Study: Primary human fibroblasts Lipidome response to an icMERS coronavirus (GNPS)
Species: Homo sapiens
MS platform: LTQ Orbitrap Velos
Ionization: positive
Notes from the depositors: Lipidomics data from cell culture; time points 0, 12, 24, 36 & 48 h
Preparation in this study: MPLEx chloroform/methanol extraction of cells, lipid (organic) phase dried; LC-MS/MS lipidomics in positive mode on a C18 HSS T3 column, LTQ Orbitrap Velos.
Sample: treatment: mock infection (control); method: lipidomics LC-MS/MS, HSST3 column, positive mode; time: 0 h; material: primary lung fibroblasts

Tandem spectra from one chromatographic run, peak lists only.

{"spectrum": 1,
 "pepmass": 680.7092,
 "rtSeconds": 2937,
 "peak_list": [[184.0546,17],[185.0288,5],[340.3811,99],[341.3958,100]]}

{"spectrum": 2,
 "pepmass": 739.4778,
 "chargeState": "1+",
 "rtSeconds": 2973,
 "peak_list": [[184.0338,66],[185.0244,6],[227.2508,14],[228.2048,13],[255.2276,16],[256.2068,21],[257.2347,11],[556.6171,7],[598.6704,5],[679.5392,8],[680.5599,100],[681.5233,5],[683.5109,6],[721.4976,14]]}

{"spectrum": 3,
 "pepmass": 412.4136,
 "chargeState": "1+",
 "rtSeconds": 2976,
 "peak_list": [[301.2393,8],[377.4390,35],[394.4648,100],[395.4048,28]]}

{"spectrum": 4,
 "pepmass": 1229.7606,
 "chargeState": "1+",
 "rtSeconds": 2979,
 "peak_list": [[309.3186,43],[362.3469,27],[649.9711,29],[737.5937,39],[935.7538,30],[938.9027,100],[983.7440,44],[1057.6648,38],[1081.8380,41],[1096.9128,23],[1118.8481,27],[1186.9073,23],[1211.5851,26],[1212.1903,30]]}

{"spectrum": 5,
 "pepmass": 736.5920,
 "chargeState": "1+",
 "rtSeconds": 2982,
 "peak_list": [[184.0751,9],[227.2107,77],[255.2648,100],[283.2927,10],[595.5925,62],[718.7100,8],[719.6588,9]]}

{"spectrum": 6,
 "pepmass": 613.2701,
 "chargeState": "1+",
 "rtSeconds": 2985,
 "peak_list": [[239.2457,28],[327.3476,16],[340.0538,16],[594.6377,5],[596.2419,100]]}

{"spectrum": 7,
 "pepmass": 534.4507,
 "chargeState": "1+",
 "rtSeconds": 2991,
 "peak_list": [[227.2243,6],[309.3313,12],[418.7397,6],[420.6750,5],[447.4722,7],[458.5347,5],[475.6679,6],[476.4984,9],[487.5353,8],[488.6591,5],[499.4854,6],[516.5808,100],[517.4884,31],[526.0638,12]]}

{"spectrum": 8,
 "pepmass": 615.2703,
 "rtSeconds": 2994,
 "peak_list": [[239.2749,22],[240.1833,8],[327.2861,25],[328.3376,30],[329.3422,4],[342.0661,10],[596.3152,6],[597.6048,25],[598.3769,100]]}

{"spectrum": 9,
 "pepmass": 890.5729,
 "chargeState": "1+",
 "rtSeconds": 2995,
 "peak_list": [[267.1576,8],[623.6004,15],[624.6298,100],[629.7213,7],[630.8054,7],[803.7172,14],[805.8489,13],[830.7169,7],[831.6233,9],[832.7609,10],[854.8322,8],[858.7627,53],[872.8447,31],[873.8314,12]]}

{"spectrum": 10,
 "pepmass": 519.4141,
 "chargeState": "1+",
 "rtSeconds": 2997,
 "peak_list": [[193.2094,5],[309.3589,5],[391.4622,4],[457.4764,6],[459.4843,6],[461.5045,8],[463.4191,12],[473.5425,6],[477.4733,8],[487.5133,11],[500.5557,6],[501.5125,100],[502.5460,10]]}

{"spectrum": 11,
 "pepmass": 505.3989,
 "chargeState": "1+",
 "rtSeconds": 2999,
 "peak_list": [[193.0229,4],[221.2275,4],[281.0739,5],[282.2613,5],[407.4030,4],[445.5269,9],[447.3801,9],[459.5642,7],[469.5329,9],[473.5761,13],[487.5235,100],[488.5927,9]]}

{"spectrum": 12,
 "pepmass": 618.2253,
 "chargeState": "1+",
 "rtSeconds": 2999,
 "peak_list": [[106.8945,2],[109.1000,2],[118.8417,2],[123.1150,2],[155.0110,2],[159.0011,2],[277.2055,2],[307.1490,2],[309.2785,4],[408.4921,2],[520.5772,5],[579.8477,2],[588.5593,2],[618.2239,100]]}

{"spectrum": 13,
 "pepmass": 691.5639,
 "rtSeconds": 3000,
 "peak_list": [[184.0726,100],[185.0761,27],[186.0767,12]]}

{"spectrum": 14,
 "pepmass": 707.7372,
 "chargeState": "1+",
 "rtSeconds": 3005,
 "peak_list": [[184.0726,100],[185.0761,31],[186.0768,25]]}

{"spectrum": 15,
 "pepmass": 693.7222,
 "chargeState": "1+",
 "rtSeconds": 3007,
 "peak_list": [[184.0725,100],[185.0761,19],[186.0767,8],[354.3716,14]]}

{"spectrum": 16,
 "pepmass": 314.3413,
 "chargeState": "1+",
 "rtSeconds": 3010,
 "peak_list": [[296.3066,100],[297.1111,4]]}

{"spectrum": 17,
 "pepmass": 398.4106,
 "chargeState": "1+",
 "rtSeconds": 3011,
 "peak_list": [[109.0497,4],[127.0992,6],[298.3640,4],[299.1726,20],[328.3710,7],[362.3368,4],[363.4027,5],[366.4049,4],[370.4293,68],[371.3913,6],[380.3828,100],[381.3907,21]]}

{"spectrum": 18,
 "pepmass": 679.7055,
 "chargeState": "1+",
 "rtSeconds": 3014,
 "peak_list": [[184.0726,100],[185.0762,16],[340.3560,55]]}

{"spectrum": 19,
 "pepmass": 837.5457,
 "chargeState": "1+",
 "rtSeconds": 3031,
 "peak_list": [[95.0857,4],[146.9811,38],[184.0725,100],[185.0761,12],[207.9961,7],[227.1995,34],[228.2033,18],[547.4684,15],[569.4515,49],[652.5280,7],[654.6123,19],[693.4430,31],[752.5150,17],[778.5983,7]]}

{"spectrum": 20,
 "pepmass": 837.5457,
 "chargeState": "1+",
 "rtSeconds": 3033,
 "peak_list": [[227.2885,5],[651.7648,14],[652.6587,100],[752.6466,68],[778.7896,25],[819.8778,14]]}

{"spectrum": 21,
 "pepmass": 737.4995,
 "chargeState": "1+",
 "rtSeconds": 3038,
 "peak_list": [[184.0361,93],[551.7022,4],[553.7104,6],[555.6243,9],[595.4843,5],[596.5309,9],[597.5892,100],[623.5629,6],[678.6396,14],[679.5353,78],[680.7980,7],[719.8918,5],[720.6968,14],[721.6910,6]]}

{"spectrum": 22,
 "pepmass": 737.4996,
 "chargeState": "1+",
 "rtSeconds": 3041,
 "peak_list": [[106.8915,5],[184.0724,100],[185.0756,13],[231.2361,5],[294.7497,5],[326.2748,4],[472.5381,4],[545.0123,4],[554.4916,10],[571.1212,5],[596.4725,33],[678.4245,5],[710.8433,5],[737.4972,8]]}

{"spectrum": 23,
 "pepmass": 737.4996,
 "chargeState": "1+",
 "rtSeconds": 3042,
 "peak_list": [[184.0590,16],[552.6158,19],[595.6370,7],[596.6799,100],[678.6753,10],[719.7452,9]]}

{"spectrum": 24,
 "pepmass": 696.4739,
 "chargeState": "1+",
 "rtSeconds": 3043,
 "peak_list": [[184.0721,43],[281.2469,39],[309.2779,56],[311.2953,24],[363.1690,25],[527.2537,41],[528.2568,98],[536.3020,24],[567.3235,23],[583.3125,20],[584.3188,100],[592.3646,32],[640.3791,34],[648.4229,25]]}

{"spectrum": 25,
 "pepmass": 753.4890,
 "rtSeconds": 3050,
 "peak_list": [[146.9812,85],[184.0725,15],[547.4705,5],[548.4727,32],[569.4519,14],[570.4552,100],[693.4404,6],[694.4470,72]]}

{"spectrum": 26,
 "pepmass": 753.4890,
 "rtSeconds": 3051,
 "peak_list": [[569.5861,15],[570.5875,18],[693.5972,89],[694.5743,100]]}

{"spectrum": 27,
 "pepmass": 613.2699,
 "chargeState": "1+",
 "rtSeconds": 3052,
 "peak_list": [[239.2068,24],[327.3557,26],[340.0993,12],[355.1411,8],[356.1257,14],[357.1230,21],[358.1147,20],[594.6907,8],[596.1229,100]]}

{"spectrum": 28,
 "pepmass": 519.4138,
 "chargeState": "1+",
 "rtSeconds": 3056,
 "peak_list": [[281.1165,5],[375.4021,4],[431.3703,4],[460.8104,5],[461.5302,12],[463.3628,7],[475.4923,5],[483.5208,6],[500.6740,8],[501.5407,100],[502.4740,12],[503.3531,4]]}

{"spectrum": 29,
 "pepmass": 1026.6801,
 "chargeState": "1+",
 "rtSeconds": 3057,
 "peak_list": [[133.0856,17],[184.0703,10],[199.1679,17],[227.1994,100],[228.2023,24],[255.2308,53],[256.2346,14],[283.2611,40],[284.2666,8],[348.2458,7],[357.9829,7],[361.2515,9],[467.7216,7],[701.8298,7]]}

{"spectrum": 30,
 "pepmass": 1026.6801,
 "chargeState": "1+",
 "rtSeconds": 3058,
 "peak_list": [[227.2747,13],[228.2459,7],[255.2885,12],[309.3765,7],[520.5447,9],[521.6757,18],[522.7023,17],[807.7473,7],[846.7876,7],[864.9271,10],[966.8105,7],[994.8737,8],[1008.8688,100],[1009.7885,83]]}

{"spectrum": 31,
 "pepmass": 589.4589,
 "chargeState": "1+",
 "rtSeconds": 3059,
 "peak_list": [[489.5374,5],[501.5840,7],[515.6686,8],[529.5596,14],[530.8391,6],[531.5214,34],[533.4219,14],[543.6869,7],[545.5675,7],[553.6177,14],[557.4674,11],[570.7740,22],[571.6425,100],[572.5807,9]]}

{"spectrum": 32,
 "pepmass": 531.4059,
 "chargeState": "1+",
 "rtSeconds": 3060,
 "peak_list": [[111.0886,5],[273.1601,41],[291.1826,31],[345.2235,100],[475.3882,7],[512.5645,5],[513.4716,63]]}

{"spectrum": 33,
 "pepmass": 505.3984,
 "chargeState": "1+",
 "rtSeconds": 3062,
 "peak_list": [[281.1329,6],[283.0231,6],[337.3836,4],[417.2702,8],[431.4230,8],[445.3920,10],[447.4919,9],[449.4844,8],[461.4860,5],[469.4823,12],[473.4640,5],[487.4383,100],[488.4004,11],[489.1332,5]]}

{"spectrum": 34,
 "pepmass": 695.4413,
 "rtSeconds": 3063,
 "peak_list": [[184.0727,90],[185.0762,31],[186.0770,21],[193.1579,10],[221.1527,68],[307.1085,7],[363.1707,100],[419.2330,73],[475.2957,17],[555.3212,10],[583.3151,13],[611.3854,6],[639.3782,20],[695.4404,11]]}

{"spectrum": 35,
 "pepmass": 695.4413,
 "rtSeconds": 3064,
 "peak_list": [[184.0588,9],[363.1907,11],[419.2630,34],[475.3379,40],[583.3994,5],[621.5542,7],[639.4710,71],[647.5198,100],[677.5680,11]]}

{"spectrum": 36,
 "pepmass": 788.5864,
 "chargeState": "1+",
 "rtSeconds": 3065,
 "peak_list": [[184.0115,57],[601.6173,7],[602.5907,7],[603.6048,100],[647.5767,25],[703.4706,18],[729.5587,17],[730.6163,18],[770.7478,14],[771.7495,7]]}

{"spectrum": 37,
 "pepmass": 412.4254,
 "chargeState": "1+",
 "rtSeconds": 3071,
 "peak_list": [[300.3308,7],[301.2001,13],[338.3879,13],[367.3789,10],[394.4342,100],[395.3121,15],[412.4229,46]]}

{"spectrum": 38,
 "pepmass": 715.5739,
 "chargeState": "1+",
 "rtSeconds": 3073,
 "peak_list": [[184.0555,100],[655.5388,22],[656.5652,15],[697.7079,17]]}

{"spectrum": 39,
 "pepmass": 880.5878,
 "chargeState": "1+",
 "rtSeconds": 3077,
 "peak_list": [[184.0527,45],[185.0853,27],[283.3273,26],[287.0513,100],[309.3152,26],[625.7083,56],[793.1140,25],[793.7603,41],[820.7489,36],[822.8964,27],[848.8621,35],[862.9608,86],[863.8823,26],[871.7178,24]]}

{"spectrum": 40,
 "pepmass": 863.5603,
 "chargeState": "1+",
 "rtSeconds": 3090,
 "peak_list": [[287.1754,15],[309.3820,16],[577.6144,29],[581.3662,11],[584.2464,9],[603.6982,13],[677.6920,12],[678.6520,100],[732.7736,15],[778.7482,19],[803.7163,9],[831.8396,30],[845.6223,52],[846.7155,17]]}

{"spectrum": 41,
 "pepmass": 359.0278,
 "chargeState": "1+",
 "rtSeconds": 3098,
 "peak_list": [[95.0853,68],[106.0969,40],[109.1014,50],[135.1161,52],[160.8517,41],[191.1792,91],[243.1268,41],[251.0493,65],[264.8473,38],[265.0258,77],[322.9961,42],[325.9792,41],[341.0022,100],[343.3990,37]]}

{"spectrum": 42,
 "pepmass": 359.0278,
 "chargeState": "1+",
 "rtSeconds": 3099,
 "peak_list": [[121.1010,10],[177.2103,23],[197.1734,12],[201.2570,7],[215.7755,8],[249.2358,9],[271.2249,14],[275.3369,13],[289.3100,12],[303.3734,11],[317.3007,12],[324.3680,11],[341.4019,100],[342.3425,23]]}

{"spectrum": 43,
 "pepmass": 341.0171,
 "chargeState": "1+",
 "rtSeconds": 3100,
 "peak_list": [[91.0571,2],[324.9858,33],[325.9857,21],[341.0169,100]]}

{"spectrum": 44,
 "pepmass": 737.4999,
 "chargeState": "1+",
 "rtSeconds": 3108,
 "peak_list": [[184.0143,11],[552.5239,24],[596.6112,11],[639.6069,23],[678.5364,13],[679.5465,100],[691.5691,5],[693.5624,5],[705.4510,4],[719.7021,19],[720.5602,6]]}

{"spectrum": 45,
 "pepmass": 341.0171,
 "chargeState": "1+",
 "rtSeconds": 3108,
 "peak_list": [[109.1311,6],[111.1337,6],[123.1447,8],[285.3324,27],[323.2737,11],[324.9741,100],[326.0175,6]]}

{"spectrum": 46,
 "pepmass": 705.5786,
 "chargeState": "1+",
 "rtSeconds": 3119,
 "peak_list": [[183.9977,100],[185.0109,25],[186.0534,7],[686.6796,7],[687.6714,14]]}

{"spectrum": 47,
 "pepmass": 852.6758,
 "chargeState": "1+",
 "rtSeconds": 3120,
 "peak_list": [[227.2177,60],[255.2454,42],[283.2693,100],[284.1301,4],[368.3666,6],[369.3703,5],[597.5616,5],[651.6620,4],[652.6601,12],[793.5969,8],[835.7729,6]]}

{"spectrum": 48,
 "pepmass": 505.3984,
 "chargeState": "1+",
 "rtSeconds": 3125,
 "peak_list": [[447.4331,8],[459.5486,5],[461.4966,4],[475.6657,9],[487.5370,100],[488.4820,14]]}

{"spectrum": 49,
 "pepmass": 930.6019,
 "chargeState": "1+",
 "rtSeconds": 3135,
 "peak_list": [[261.1706,12],[286.9201,32],[306.1970,16],[619.8669,17],[807.8960,17],[817.7181,27],[855.0269,15],[867.1613,14],[870.6173,35],[872.7814,42],[898.7871,19],[912.7360,100],[913.8250,37],[914.6075,14]]}

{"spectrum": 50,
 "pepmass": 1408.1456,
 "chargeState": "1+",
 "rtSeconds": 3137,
 "peak_list": [[703.6620,73],[704.6594,100],[705.6487,41],[718.7120,5],[886.7449,40],[887.7308,72],[888.7104,43]]}

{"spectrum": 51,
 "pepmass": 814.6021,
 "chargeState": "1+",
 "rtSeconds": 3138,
 "peak_list": [[184.0573,6],[283.3008,8],[627.6990,18],[628.6738,19],[629.6207,100],[673.6708,21],[716.7522,4],[755.6156,10],[796.7886,6]]}

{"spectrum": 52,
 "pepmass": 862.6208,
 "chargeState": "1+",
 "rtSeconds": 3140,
 "peak_list": [[520.5992,39],[538.5112,10],[677.7330,11],[731.7501,9],[844.7166,100]]}

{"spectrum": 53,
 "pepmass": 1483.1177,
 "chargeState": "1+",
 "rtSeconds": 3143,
 "peak_list": [[703.7018,55],[704.6885,30],[780.6740,83],[781.6895,53],[794.7220,8],[795.7433,6],[963.7579,100],[964.7684,76]]}

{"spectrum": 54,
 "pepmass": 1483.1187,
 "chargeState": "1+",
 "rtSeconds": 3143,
 "peak_list": [[703.6629,47],[780.6863,79],[794.6644,8],[963.7440,100]]}

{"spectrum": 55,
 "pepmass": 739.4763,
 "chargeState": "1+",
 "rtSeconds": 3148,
 "peak_list": [[184.0723,100],[185.0759,12],[311.2564,12],[312.2603,10],[598.4883,28],[647.4170,8]]}

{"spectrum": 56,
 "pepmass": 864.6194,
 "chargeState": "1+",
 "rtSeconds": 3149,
 "peak_list": [[522.5338,16],[540.7242,8],[651.7302,5],[678.6929,6],[679.6755,100],[680.4614,5],[733.6432,9],[751.5111,5],[753.0743,5],[803.0057,7],[806.7798,23],[832.8831,6],[846.6975,71],[847.7325,12]]}

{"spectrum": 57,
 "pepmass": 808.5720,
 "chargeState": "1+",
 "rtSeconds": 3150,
 "peak_list": [[184.0389,100],[185.0262,27],[186.0509,8],[227.1838,8],[255.2101,45],[283.2629,12],[537.4436,8],[621.5706,12],[623.6871,12],[649.5692,9],[650.5475,21],[666.5460,8],[762.7118,5]]}

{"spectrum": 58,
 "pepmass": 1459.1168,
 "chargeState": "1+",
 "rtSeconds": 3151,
 "peak_list": [[703.6675,53],[756.6621,78],[770.6625,7],[939.7577,100]]}

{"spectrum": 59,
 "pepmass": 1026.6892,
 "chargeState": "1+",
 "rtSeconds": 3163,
 "peak_list": [[420.3410,5],[522.5291,7],[523.3223,5],[540.6564,100],[702.6539,22],[743.7749,6],[864.8271,40],[908.9918,7],[914.9060,8],[969.1068,10],[993.7659,7],[994.9628,32],[1008.9026,25],[1009.9180,8]]}

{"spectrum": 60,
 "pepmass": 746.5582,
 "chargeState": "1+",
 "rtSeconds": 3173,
 "peak_list": [[184.0327,100],[185.0126,27],[186.0132,8]]}

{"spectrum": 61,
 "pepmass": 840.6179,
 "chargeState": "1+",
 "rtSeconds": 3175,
 "peak_list": [[653.6770,11],[654.7117,19],[655.7037,100],[699.6302,4],[781.5729,12],[822.7756,4]]}

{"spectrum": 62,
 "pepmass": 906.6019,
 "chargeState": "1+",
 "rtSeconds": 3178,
 "peak_list": [[310.1389,21],[364.3118,21],[429.1608,20],[609.6594,15],[627.7202,13],[639.6400,28],[640.7123,100],[651.7078,48],[720.6173,45],[847.7484,14],[861.3076,27],[874.8325,49],[888.6919,71],[889.7640,15]]}

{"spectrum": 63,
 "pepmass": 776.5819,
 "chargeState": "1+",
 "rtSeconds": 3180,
 "peak_list": [[184.0116,79],[591.6187,100],[635.5997,13],[758.6736,4]]}

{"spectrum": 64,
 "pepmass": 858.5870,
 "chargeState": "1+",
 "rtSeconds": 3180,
 "peak_list": [[184.0537,100],[185.0574,25],[186.0732,8],[208.0539,4],[603.7637,5],[651.6981,10],[673.6606,52],[713.6052,4],[760.7073,6],[771.5758,30],[773.6553,5],[840.6859,9]]}

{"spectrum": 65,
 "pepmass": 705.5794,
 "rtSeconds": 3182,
 "peak_list": [[184.0726,100],[185.0762,22],[186.0767,10]]}

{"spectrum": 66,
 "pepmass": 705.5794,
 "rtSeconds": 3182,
 "peak_list": [[184.0449,100],[185.0049,20],[186.1008,6],[687.7797,10]]}

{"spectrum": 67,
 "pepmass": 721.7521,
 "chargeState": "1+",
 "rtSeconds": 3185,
 "peak_list": [[184.0727,100],[185.0762,24],[186.0770,16],[386.2757,6]]}

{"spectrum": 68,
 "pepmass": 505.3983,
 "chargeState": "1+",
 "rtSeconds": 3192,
 "peak_list": [[283.0335,5],[393.3643,5],[417.2620,6],[431.4334,4],[445.3969,5],[447.5496,6],[449.4461,9],[459.4877,5],[469.5472,7],[473.4884,18],[475.5217,68],[477.5531,7],[487.4822,100],[488.5729,15]]}

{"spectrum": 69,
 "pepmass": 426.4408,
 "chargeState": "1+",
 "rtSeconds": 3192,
 "peak_list": [[396.4492,5],[408.4742,100],[409.4061,11]]}

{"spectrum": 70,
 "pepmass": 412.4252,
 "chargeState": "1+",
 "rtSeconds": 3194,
 "peak_list": [[300.3353,65],[301.2487,29],[310.3714,4],[352.4109,13],[367.4193,4],[370.3794,27],[394.4175,100],[395.4026,72]]}

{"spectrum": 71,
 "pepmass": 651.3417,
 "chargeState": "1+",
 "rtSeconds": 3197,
 "peak_list": [[277.3280,9],[295.3068,58],[322.0196,31],[594.4574,5],[595.4147,8],[632.7904,10],[634.2803,100]]}

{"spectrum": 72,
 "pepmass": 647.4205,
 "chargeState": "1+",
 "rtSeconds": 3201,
 "peak_list": [[479.2329,13],[535.2952,80],[591.3577,100],[647.4197,62]]}

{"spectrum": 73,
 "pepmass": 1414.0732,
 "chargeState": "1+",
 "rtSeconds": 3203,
 "peak_list": [[706.6268,62],[707.6278,100],[708.6263,43],[720.6229,10],[721.6803,14],[722.6380,8],[890.7347,4]]}

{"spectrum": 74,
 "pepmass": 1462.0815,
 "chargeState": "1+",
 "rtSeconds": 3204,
 "peak_list": [[706.6382,90],[720.6185,14],[730.6931,9],[732.6801,12],[756.6540,100],[770.6445,13],[889.7102,5],[915.7563,5],[939.8486,8],[1403.2938,7]]}

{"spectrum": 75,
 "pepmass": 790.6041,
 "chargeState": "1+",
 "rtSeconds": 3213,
 "peak_list": [[95.0853,6],[184.0725,100],[185.0759,4],[605.5417,12],[649.5154,24]]}

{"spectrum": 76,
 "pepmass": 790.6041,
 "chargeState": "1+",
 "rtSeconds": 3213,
 "peak_list": [[184.0406,7],[603.7144,6],[604.6586,8],[605.6600,80],[649.6572,100],[732.6881,14]]}

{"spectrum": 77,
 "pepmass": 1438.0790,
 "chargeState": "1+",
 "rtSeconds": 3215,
 "peak_list": [[705.8905,12],[706.6749,79],[720.6945,11],[732.6744,100],[733.6521,9],[746.7265,14],[889.7523,5],[915.7415,18],[916.7698,9],[1379.2845,5]]}

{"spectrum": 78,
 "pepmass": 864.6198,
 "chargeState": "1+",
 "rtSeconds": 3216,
 "peak_list": [[540.6221,64],[598.6589,5],[609.7394,5],[679.7085,28],[702.7426,10],[732.6759,22],[733.6594,100],[806.6128,5],[832.8264,4],[846.6866,9]]}

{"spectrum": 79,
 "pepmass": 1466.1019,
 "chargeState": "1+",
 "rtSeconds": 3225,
 "peak_list": [[732.6808,83],[733.6562,100],[734.6465,28],[746.6669,11],[747.6622,15],[748.6581,4],[915.7559,4],[916.7645,6]]}

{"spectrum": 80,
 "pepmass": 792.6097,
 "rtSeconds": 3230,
 "peak_list": [[146.9811,28],[184.0724,100],[185.0764,5],[587.5004,8],[609.4816,16]]}

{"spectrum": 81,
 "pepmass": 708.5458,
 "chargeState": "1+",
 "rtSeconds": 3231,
 "peak_list": [[184.0728,100],[185.0764,27],[186.0771,13],[309.2780,7]]}

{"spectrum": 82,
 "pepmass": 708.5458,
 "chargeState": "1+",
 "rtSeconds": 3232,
 "peak_list": [[184.0808,100],[185.0502,31],[186.0452,8],[309.3606,18],[310.3183,6],[423.4026,8]]}

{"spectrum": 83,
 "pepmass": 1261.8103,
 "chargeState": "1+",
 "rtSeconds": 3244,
 "peak_list": [[312.3027,46],[643.3947,35],[649.5248,34],[669.2238,39],[732.6470,66],[733.8080,58],[734.7235,53],[751.7360,36],[808.7325,32],[851.8834,56],[923.7965,36],[971.0326,100],[1020.9886,37],[1131.1560,34]]}

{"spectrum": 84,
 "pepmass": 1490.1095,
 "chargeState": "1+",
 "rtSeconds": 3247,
 "peak_list": [[732.6560,94],[733.6506,7],[746.6686,14],[756.6962,5],[757.8638,11],[758.7032,100],[772.7048,13],[915.7656,6],[941.6055,6],[1431.2156,5]]}

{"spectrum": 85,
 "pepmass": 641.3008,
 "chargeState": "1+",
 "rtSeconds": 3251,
 "peak_list": [[267.2387,49],[339.9712,20],[624.2129,100]]}

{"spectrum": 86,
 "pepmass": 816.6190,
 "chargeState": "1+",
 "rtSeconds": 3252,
 "peak_list": [[184.0173,10],[629.6935,14],[630.6931,17],[631.6698,100],[633.6665,7],[675.6897,8],[757.5757,33],[758.6743,4],[798.8334,7]]}

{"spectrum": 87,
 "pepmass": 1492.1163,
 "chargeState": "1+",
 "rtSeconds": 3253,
 "peak_list": [[732.6791,77],[733.6802,85],[734.6698,23],[746.7300,11],[747.7202,13],[758.6984,79],[759.6943,100],[760.6736,28],[772.6751,11],[773.6964,16],[916.7526,6],[942.7675,6],[1432.2692,9],[1433.2540,6]]}

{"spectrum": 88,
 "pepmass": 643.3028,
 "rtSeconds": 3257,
 "peak_list": [[267.2277,22],[268.3204,12],[269.3266,11],[342.0418,9],[624.9412,7],[626.2411,100]]}

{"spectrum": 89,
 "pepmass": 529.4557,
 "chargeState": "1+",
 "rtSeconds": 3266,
 "peak_list": [[412.4903,100]]}

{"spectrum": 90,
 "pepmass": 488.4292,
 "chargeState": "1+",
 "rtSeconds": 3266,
 "peak_list": [[250.2922,20],[327.3707,19],[470.4070,15],[471.4340,100]]}

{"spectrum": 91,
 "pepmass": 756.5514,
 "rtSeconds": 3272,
 "peak_list": [[184.0422,100],[572.6760,12],[573.5820,9],[695.7942,11],[696.6195,93],[697.6000,59]]}
